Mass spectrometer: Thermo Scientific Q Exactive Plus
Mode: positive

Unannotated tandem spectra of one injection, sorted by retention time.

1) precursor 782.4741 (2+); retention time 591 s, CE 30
- ABUNDANT (>20%): 133.0860, 177.1123, 237.0760, 773.9597, 774.4625, 782.4756
- LESS ABUNDANT (5-20%): 116.0705, 117.0908, 131.0703, 147.0650, 149.0237, 175.0969, 193.0492, 219.1235, 221.1390, 229.6518, 235.1180, 258.6555, 265.1660, 774.9645
- LOW ABUNDANCE (<5%): 113.0597, 124.0804, 134.0895, 136.0757, 191.0913, 207.6389, 236.6420, 251.6645, 273.6776, 280.6685, 281.1026, 283.1757, 295.6930, 772.4050, 1018.5980, 1048.6504

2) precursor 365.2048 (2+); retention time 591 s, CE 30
- ABUNDANT (>20%): 89.0598, 110.0363, 251.1203, 281.1021, 325.1282, 369.1548
- LESS ABUNDANT (5-20%): 68.0667, 88.0233, 97.4242, 110.5380, 133.0859, 149.0236, 176.0754, 193.0492, 195.1222, 229.1069, 237.0762, 251.6214, 273.1326, 273.6344, 326.1325, 348.1788, 413.1804
- LOW ABUNDANCE (<5%): 68.0627, 207.0932, 259.6326, 348.6809

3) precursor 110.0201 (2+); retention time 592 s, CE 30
- ABUNDANT (>20%): 61.1012, 68.0201, 70.2138, 70.2173, 97.8450, 176.3238, 214.9651

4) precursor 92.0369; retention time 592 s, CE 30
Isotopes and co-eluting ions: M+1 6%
- ABUNDANT (>20%): 52.0189, 59.9310, 71.0831, 89.0022

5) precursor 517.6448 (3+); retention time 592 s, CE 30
- ABUNDANT (>20%): 133.0860, 177.1123
- LESS ABUNDANT (5-20%): 109.0573, 117.0911, 124.0808, 129.0547, 131.0704, 134.0893, 147.0654, 153.0836, 155.0992, 175.0968, 191.0915, 199.1253, 206.1161, 221.1386, 229.6519, 235.1177, 236.6413, 243.1524, 251.6650, 258.6537, 280.6675, 511.9705, 512.3039
- LOW ABUNDANCE (<5%): 146.0938, 163.0969, 214.6285, 221.6412, 228.1290, 250.1413, 273.6780, 279.1437, 302.6811, 353.2164, 506.2985

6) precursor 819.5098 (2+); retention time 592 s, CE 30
- ABUNDANT (>20%): 133.0860, 177.1123, 810.9993, 811.5007, 819.5115
- LESS ABUNDANT (5-20%): 113.0598, 117.0910, 124.0807, 131.0702, 175.0961, 199.1254, 207.6387, 221.1386, 229.6519, 251.6641, 273.6785, 811.9986
- LOW ABUNDANCE (<5%): 134.0894, 146.0938, 159.1015, 243.1518, 265.1649, 283.1753, 295.6901, 1136.6987, 1180.7291, 1268.7786, 1312.8103

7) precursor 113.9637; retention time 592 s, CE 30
- ABUNDANT (>20%): 67.8241, 67.8283, 97.4231
- LESS ABUNDANT (5-20%): 68.3788, 97.2699, 103.7905

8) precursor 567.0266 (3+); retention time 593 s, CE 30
- ABUNDANT (>20%): 133.0860, 177.1122, 221.1388
- LESS ABUNDANT (5-20%): 117.0910, 124.0807, 131.0704, 146.0940, 155.0990, 175.0967, 199.1255, 207.6391, 229.6522, 243.1519, 251.6651, 265.1643, 273.6783, 555.6776, 556.0112, 561.3524, 561.6860, 731.4609
- LOW ABUNDANCE (<5%): 134.0895, 164.1050, 168.1071, 221.6409, 270.8392, 283.1750, 295.6914, 300.1917, 309.1906, 541.0020, 556.3453, 687.4325, 709.4470, 740.4631, 753.4787

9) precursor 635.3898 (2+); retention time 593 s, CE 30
- ABUNDANT (>20%): 89.0598, 133.0860, 177.1123, 635.3915
- LESS ABUNDANT (5-20%): 102.0676, 117.0547, 117.0911, 124.0807, 131.0702, 199.1260, 205.1074, 221.1386, 229.6521, 243.1516, 251.6655, 265.6626, 273.6779, 612.8804, 613.3818, 626.8783, 627.3813
- LOW ABUNDANCE (<5%): 134.0894, 161.0808, 175.0966, 207.6384, 221.6384, 243.6493, 249.1345, 283.1762, 287.6745, 295.6910, 872.5413, 916.5682, 960.5924

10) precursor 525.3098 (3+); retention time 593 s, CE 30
- ABUNDANT (>20%): 133.0860, 177.1122, 199.1253, 221.1386
- LESS ABUNDANT (5-20%): 109.0572, 117.0910, 124.0808, 129.0548, 131.0703, 146.0940, 155.0991, 164.1047, 168.1067, 175.0966, 184.1024, 243.1517, 265.1642, 283.1756
- LOW ABUNDANCE (<5%): 113.0594, 134.0888, 147.0655, 153.0837, 162.0885, 190.1199, 191.0918, 206.1154, 219.1232, 221.6396, 228.1280, 235.1175, 239.1493, 327.2016

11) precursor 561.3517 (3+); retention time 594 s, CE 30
- ABUNDANT (>20%): 133.0860, 177.1123, 221.1388
- LESS ABUNDANT (5-20%): 117.0911, 124.0808, 131.0701, 134.0892, 146.0938, 155.0992, 199.1255, 207.6387, 229.6520, 243.1520, 251.6645, 265.1644, 273.6781, 283.1763, 327.2030, 561.3486, 819.5147
- LOW ABUNDANCE (<5%): 164.1043, 175.0965, 178.1161, 199.6270, 221.6401, 239.1485, 285.5164, 295.6917, 300.1922, 309.1912, 353.2171, 397.2444, 731.4629, 784.4932, 811.4951, 820.0153

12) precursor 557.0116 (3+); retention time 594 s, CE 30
- ABUNDANT (>20%): 133.0860, 177.1123, 221.1387
- LESS ABUNDANT (5-20%): 117.0910, 124.0809, 129.0548, 131.0705, 134.0894, 146.0941, 147.0654, 153.0833, 155.0993, 175.0968, 191.0913, 199.1253, 199.6269, 207.6388, 219.1225, 229.6522, 243.1519, 251.6649, 258.6539, 265.1651, 273.6775, 280.6682, 283.1753, 539.6583, 539.9934, 545.3334, 545.6661, 546.0020, 551.3392, 557.0131
- LOW ABUNDANCE (<5%): 164.1048, 270.8413, 285.5150

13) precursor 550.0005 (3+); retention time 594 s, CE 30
- ABUNDANT (>20%): 133.0859, 177.1122, 199.1254, 221.1387
- LESS ABUNDANT (5-20%): 117.0910, 124.0807, 131.0703, 146.0938, 155.0992, 164.1047, 243.1517, 265.1649, 283.1754
- LOW ABUNDANCE (<5%): 134.0894, 155.6011, 168.1069, 175.0962, 177.6139, 190.1195, 199.6270, 221.6405, 239.1494, 327.2011

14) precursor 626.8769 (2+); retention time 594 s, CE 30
- ABUNDANT (>20%): 87.0442, 89.0598, 133.0859, 177.1122
- LESS ABUNDANT (5-20%): 102.0676, 117.0547, 117.0911, 131.0703, 199.1253, 205.1075, 207.6385, 221.1385, 229.6523, 243.1511, 243.6498, 251.6645
- LOW ABUNDANCE (<5%): 113.0598, 124.0808, 155.0991, 161.0808, 175.0967, 221.6363, 229.1555, 249.1331, 265.1642, 265.6628, 612.8803, 944.5625

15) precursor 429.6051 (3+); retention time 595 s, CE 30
- ABUNDANT (>20%): 89.0598, 133.0859, 177.1121, 221.1389
- LESS ABUNDANT (5-20%): 102.0676, 117.0549, 117.0912, 124.0805, 155.0993, 199.1248, 205.1077, 207.6386, 229.6523, 243.1513, 243.6508, 251.6650, 265.1655, 273.6774, 408.9229, 409.2565, 503.3097, 547.3348, 591.3577, 635.3879
- LOW ABUNDANCE (<5%): 102.5694, 131.0708, 134.0894, 146.0942, 164.1048, 249.1340, 256.1637, 265.6618, 283.1760, 403.2492, 411.2881, 636.3820

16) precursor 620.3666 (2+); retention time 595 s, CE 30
- ABUNDANT (>20%): 87.0442, 89.0598, 103.0390, 133.0858, 177.1123, 620.3672
- LESS ABUNDANT (5-20%): 97.4249, 102.0676, 103.0753, 113.0599, 117.0548, 117.0910, 131.0700, 147.0646, 175.0604, 191.0918, 205.1072, 221.1384, 243.6503, 258.6548, 265.6626, 287.6752, 597.8557, 602.8502, 611.8557, 612.3550
- LOW ABUNDANCE (<5%): 104.0425, 124.0808, 129.0549, 134.0897, 175.0968, 219.0862, 235.1175, 251.6645, 373.1761, 464.2178

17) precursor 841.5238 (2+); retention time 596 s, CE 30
- ABUNDANT (>20%): 133.0860, 177.1123, 833.0114, 833.5130, 841.5254
- LESS ABUNDANT (5-20%): 117.0912, 124.0812, 131.0704, 134.0891, 146.0939, 155.0993, 175.0970, 221.1387, 229.6522, 243.1517, 251.6648, 265.1648, 273.6780, 283.1764, 834.0190
- LOW ABUNDANCE (<5%): 199.1254, 239.1492, 295.6920, 327.2020, 353.2188, 825.0032, 1136.7085, 1180.7338, 1224.7587, 1268.7917, 1312.8070, 1313.8091, 1356.8358, 1400.8527, 1444.8875

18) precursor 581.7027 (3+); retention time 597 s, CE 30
- ABUNDANT (>20%): 133.0859, 177.1122, 221.1385
- LESS ABUNDANT (5-20%): 124.0806, 131.0703, 146.0939, 155.0992, 199.1251, 207.6385, 229.6520, 243.1515, 251.6650, 265.1643, 270.8409, 273.6776, 283.1754, 570.3502, 570.6846, 576.0274, 576.3632, 576.6980, 581.7062, 753.4724
- LOW ABUNDANCE (<5%): 134.0891, 164.1044, 175.0964, 221.6407, 256.1649, 295.6916, 300.1911, 353.2162, 696.4306, 709.4442, 784.4908, 872.5442, 916.5684

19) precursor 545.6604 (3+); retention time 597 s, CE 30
- ABUNDANT (>20%): 133.0860, 177.1124, 221.1388
- LESS ABUNDANT (5-20%): 117.0910, 124.0807, 129.0546, 131.0703, 146.0937, 147.0653, 155.0994, 175.0966, 199.1256, 243.1517, 265.1650, 283.1753, 529.3618
- LOW ABUNDANCE (<5%): 113.0595, 134.0893, 153.0839, 164.1047, 168.1071, 191.0913, 199.6267, 206.1156, 207.6390, 228.1281, 229.6520, 235.1180, 239.1497, 250.1413, 251.6646, 309.1917, 327.2032

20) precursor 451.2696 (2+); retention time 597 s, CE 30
- ABUNDANT (>20%): 73.0289, 89.0598
- LESS ABUNDANT (5-20%): 67.8174, 87.0442, 133.0860, 177.1121, 406.2500, 414.7619, 451.2708
- LOW ABUNDANCE (<5%): 110.0713, 205.1071, 221.1383, 406.7485, 415.2625, 428.7607

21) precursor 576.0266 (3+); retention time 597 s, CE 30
- ABUNDANT (>20%): 133.0860, 177.1123, 221.1387
- LESS ABUNDANT (5-20%): 124.0807, 131.0703, 134.0893, 146.0937, 155.0992, 175.0967, 199.1254, 207.6391, 221.6405, 229.6526, 243.1521, 251.6646, 265.1649, 273.6779, 283.1752, 833.0061, 841.5241, 842.0281
- LOW ABUNDANCE (<5%): 164.1044, 168.1069, 178.1155, 199.6273, 230.1540, 239.1486, 285.5160, 295.6915, 327.2016, 353.2169, 397.2439, 570.6934

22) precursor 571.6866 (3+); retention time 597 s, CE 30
- ABUNDANT (>20%): 133.0860, 177.1122, 221.1389
- LESS ABUNDANT (5-20%): 124.0807, 129.0546, 131.0703, 134.0891, 146.0940, 147.0653, 155.0993, 175.0965, 191.0917, 199.1255, 207.6389, 229.6522, 243.1515, 251.6652, 258.6538, 265.1646, 273.6785, 283.1750, 295.6908, 554.3319, 554.6677, 554.9989, 560.0090, 560.3422, 560.6733, 566.0096, 566.3492
- LOW ABUNDANCE (<5%): 199.6276, 219.1237, 221.6409, 285.5169, 566.6835, 571.6894

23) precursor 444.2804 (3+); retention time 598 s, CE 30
- ABUNDANT (>20%): 133.0859, 177.1122, 221.1385
- LESS ABUNDANT (5-20%): 97.4224, 102.0676, 117.0547, 117.0911, 124.0806, 131.0702, 146.0943, 155.0992, 193.0496, 199.1256, 205.1076, 221.6390, 229.6516, 243.1518, 243.6504, 265.1645, 273.6778, 283.1756, 359.0279, 423.5976, 423.9344, 546.8397, 547.3361, 591.3583, 657.4010
- LOW ABUNDANCE (<5%): 175.0963, 178.1150, 207.6393, 249.1340, 265.6633, 285.5156, 503.3090, 652.4114

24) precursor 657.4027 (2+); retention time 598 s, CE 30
- ABUNDANT (>20%): 133.0859, 177.1123, 648.8910, 657.4044
- LESS ABUNDANT (5-20%): 97.4243, 102.0675, 117.0546, 117.0910, 124.0813, 131.0703, 199.1256, 205.1077, 207.6388, 221.1385, 229.6519, 243.1516, 243.6494, 249.1336, 251.6651, 265.6633, 273.6776, 283.1758, 287.6752, 634.8918, 635.3961, 649.3922, 988.5906, 1004.6140, 1048.6440
- LOW ABUNDANCE (<5%): 134.0894, 161.0812, 175.0963, 265.1649, 916.5717, 960.5925, 1032.6156

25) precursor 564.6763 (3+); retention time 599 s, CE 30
- ABUNDANT (>20%): 124.0807, 133.0860, 177.1123, 199.1255, 221.1387
- LESS ABUNDANT (5-20%): 117.0911, 131.0703, 146.0939, 155.0992, 164.1044, 168.1071, 175.0967, 243.1518, 265.1649, 283.1757
- LOW ABUNDANCE (<5%): 134.0892, 177.6141, 199.6271, 221.6401, 327.2020

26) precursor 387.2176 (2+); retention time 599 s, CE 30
- ABUNDANT (>20%): 89.0598, 110.0363, 273.1336, 281.1023, 325.1287
- LESS ABUNDANT (5-20%): 88.0232, 97.4249, 110.5380, 133.0859, 149.0233, 176.0752, 193.0496, 195.1229, 237.0762, 251.1200, 273.6353, 281.6460, 295.1468, 369.1552, 370.1933, 370.6924, 413.1809
- LOW ABUNDANCE (<5%): 154.0627, 177.1121, 229.1065, 295.6465

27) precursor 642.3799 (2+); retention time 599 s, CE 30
- ABUNDANT (>20%): 89.0599, 103.0390, 133.0860, 642.3818
- LESS ABUNDANT (5-20%): 97.4273, 102.0678, 117.0547, 117.0913, 131.0704, 147.0654, 177.1123, 191.0917, 205.1078, 221.1391, 243.6490, 265.6624, 619.8706, 624.8629, 633.8652
- LOW ABUNDANCE (<5%): 90.0637, 103.0758, 109.0572, 113.0600, 124.0811, 129.0548, 134.0893, 161.0810, 175.0971, 199.1258, 229.6519, 235.1187, 251.6653, 287.6773, 620.3788, 625.3629, 634.3693

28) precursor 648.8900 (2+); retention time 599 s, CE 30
- ABUNDANT (>20%): 133.0860, 177.1123
- LESS ABUNDANT (5-20%): 102.0676, 117.0546, 117.0910, 131.0702, 161.0810, 175.0966, 199.1251, 205.1074, 207.6385, 221.1387, 229.6521, 243.1518, 243.6499, 249.1339, 251.6650
- LOW ABUNDANCE (<5%): 90.0631, 97.4219, 113.0599, 124.0810, 134.0893, 155.0991, 221.6376, 265.1656, 265.6629, 273.6781, 283.1768, 309.1900, 327.2018, 634.8889, 916.5634, 988.5866, 1004.6141, 1032.6055, 1076.6378

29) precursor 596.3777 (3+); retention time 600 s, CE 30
- ABUNDANT (>20%): 133.0859, 177.1121, 221.1385
- LESS ABUNDANT (5-20%): 124.0807, 131.0703, 134.0894, 146.0937, 155.0990, 175.0963, 199.1253, 207.6390, 229.6522, 243.1516, 251.6649, 265.1639, 273.6772, 283.1752, 285.5167, 295.6912, 576.0292, 585.0274, 585.3610, 590.7040, 591.0371, 591.3723, 596.3773, 775.4872, 775.9896
- LOW ABUNDANCE (<5%): 164.1038, 270.8406, 353.2177, 731.4561, 753.4705, 797.4999, 798.0000, 828.5242

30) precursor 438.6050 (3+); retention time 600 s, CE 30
- ABUNDANT (>20%): 133.0859, 177.1122, 221.1387
- LESS ABUNDANT (5-20%): 102.0675, 117.0545, 117.0908, 124.0808, 131.0703, 134.0890, 146.0938, 155.0990, 164.1043, 193.0495, 199.1252, 205.1073, 221.6403, 243.1518, 243.6514, 265.1651, 283.1752
- LOW ABUNDANCE (<5%): 168.1066, 175.0965, 178.1148, 229.6517, 251.6648, 265.6640, 327.2010, 353.2177, 547.3284, 591.3582

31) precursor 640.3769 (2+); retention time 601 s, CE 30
- ABUNDANT (>20%): 89.0599, 133.0860, 177.1123, 199.1256, 221.1388
- LESS ABUNDANT (5-20%): 102.0676, 117.0911, 124.0808, 131.0703, 155.0992, 164.1044, 175.0965, 205.1073, 243.1519, 265.1650, 283.1757
- LOW ABUNDANCE (<5%): 97.4234, 113.0600, 117.0550, 146.0942, 161.0815, 177.6147, 199.6278, 219.1236, 221.6411, 239.1493

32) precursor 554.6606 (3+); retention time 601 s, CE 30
- ABUNDANT (>20%): 133.0860, 177.1122, 199.1254, 221.1387
- LESS ABUNDANT (5-20%): 117.0911, 124.0807, 129.0547, 131.0703, 146.0939, 155.0992, 168.1068, 175.0967, 190.1201, 243.1517, 265.1648, 283.1753
- LOW ABUNDANCE (<5%): 134.0892, 147.0652, 153.0834, 164.1043, 177.6142, 191.0914, 199.6273, 206.1158, 219.1225, 221.6403, 228.1281, 235.1184, 239.1490, 261.0365, 327.2032

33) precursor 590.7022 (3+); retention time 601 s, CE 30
- ABUNDANT (>20%): 133.0860, 177.1123, 221.1388, 343.1656
- LESS ABUNDANT (5-20%): 124.0808, 131.0703, 134.0893, 146.0940, 155.0990, 175.0969, 199.1253, 207.6387, 229.6521, 243.1516, 251.6653, 265.1647, 273.6782, 283.1749
- LOW ABUNDANCE (<5%): 199.6275, 221.6399, 239.1494, 243.6538, 270.8405, 285.5158, 295.6908, 309.1914, 327.2008, 353.2186, 397.2411, 767.4661, 797.5002, 828.5176, 916.5714

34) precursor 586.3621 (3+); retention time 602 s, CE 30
- ABUNDANT (>20%): 133.0860, 177.1122, 221.1387
- LESS ABUNDANT (5-20%): 124.0806, 129.0546, 131.0703, 134.0893, 146.0938, 147.0652, 155.0991, 175.0965, 191.0914, 199.1256, 207.6386, 221.6403, 229.6525, 243.1517, 251.6649, 258.6545, 265.1647, 273.6777, 283.1752, 285.5163, 295.6916, 569.0089, 569.3425, 574.6830, 575.0170, 575.3511, 580.6874, 581.0234, 586.3619
- LOW ABUNDANCE (<5%): 178.1155, 219.1231, 300.1910, 760.4581

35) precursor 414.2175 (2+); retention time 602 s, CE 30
- ABUNDANT (>20%): 89.0598, 133.0859, 149.0236, 193.0496, 237.0760
- LESS ABUNDANT (5-20%): 67.8016, 87.0443, 110.0363, 177.1122, 194.0531, 238.0793
- LOW ABUNDANCE (<5%): 73.0289, 88.0234, 97.4259, 221.1384, 281.1023

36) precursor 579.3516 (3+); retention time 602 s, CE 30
- ABUNDANT (>20%): 133.0860, 155.0992, 177.1123, 199.1254, 221.1387
- LESS ABUNDANT (5-20%): 124.0807, 131.0703, 146.0939, 164.1046, 168.1070, 175.0966, 243.1517, 265.1642, 283.1755
- LOW ABUNDANCE (<5%): 134.0892, 153.5990, 177.6138, 178.1158, 190.1198, 199.6272, 221.6405, 239.1492, 327.2017

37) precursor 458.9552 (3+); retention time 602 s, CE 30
- ABUNDANT (>20%): 133.0859, 177.1121, 221.1383, 237.0762
- LESS ABUNDANT (5-20%): 102.0675, 117.0546, 117.0908, 124.0806, 131.0703, 134.0893, 146.0941, 155.0993, 199.1254, 205.1076, 207.6388, 221.6391, 229.6518, 243.1507, 251.6641, 265.1648, 265.6633, 438.2735, 438.6066, 546.8415, 547.3375, 635.3870, 679.4174
- LOW ABUNDANCE (<5%): 175.0964, 193.0496, 199.6276, 243.6497, 273.6776, 283.1759, 295.6912, 353.2198, 680.4094

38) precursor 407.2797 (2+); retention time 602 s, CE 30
- ABUNDANT (>20%): 59.0498, 68.0550, 89.0598, 117.0912, 133.0861, 193.0498, 353.2459, 389.2686
- LESS ABUNDANT (5-20%): 60.0534, 61.7347, 68.5283, 73.0289, 82.5626, 87.0442, 97.4218, 97.4281, 103.0391, 128.8184, 129.7849, 149.0235, 154.5489, 175.1316, 177.1125, 191.9966, 202.5583, 237.0767, 371.2593, 372.2595, 407.2839, 547.3345, 564.3580, 678.0775

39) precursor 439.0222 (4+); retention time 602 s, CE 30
- ABUNDANT (>20%): 124.0807, 133.0859, 177.1123, 199.1254, 221.1388
- LESS ABUNDANT (5-20%): 131.0699, 146.0937, 155.0990, 164.1044, 168.1072, 193.0493, 199.6270, 243.1518, 265.1645, 283.1754, 327.2053
- LOW ABUNDANCE (<5%): 134.0891, 175.0964, 177.6140, 178.1158, 221.6394, 239.1490, 243.6533, 309.1911, 371.2288, 415.2555, 459.2782, 591.3626

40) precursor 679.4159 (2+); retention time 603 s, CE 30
- ABUNDANT (>20%): 133.0859, 177.1122, 670.9037, 679.4178
- LESS ABUNDANT (5-20%): 102.0675, 117.0547, 117.0912, 124.0808, 131.0702, 134.0893, 175.0968, 199.1255, 205.1074, 221.1386, 229.6527, 243.6493, 251.6643, 265.1648, 265.6624, 273.6782, 656.9093, 657.4064, 671.4026
- LOW ABUNDANCE (<5%): 113.0596, 161.0813, 161.1173, 207.6385, 243.1518, 283.1750, 295.6913, 309.1927, 327.2033, 671.9053, 988.5821, 1048.6582, 1076.6436
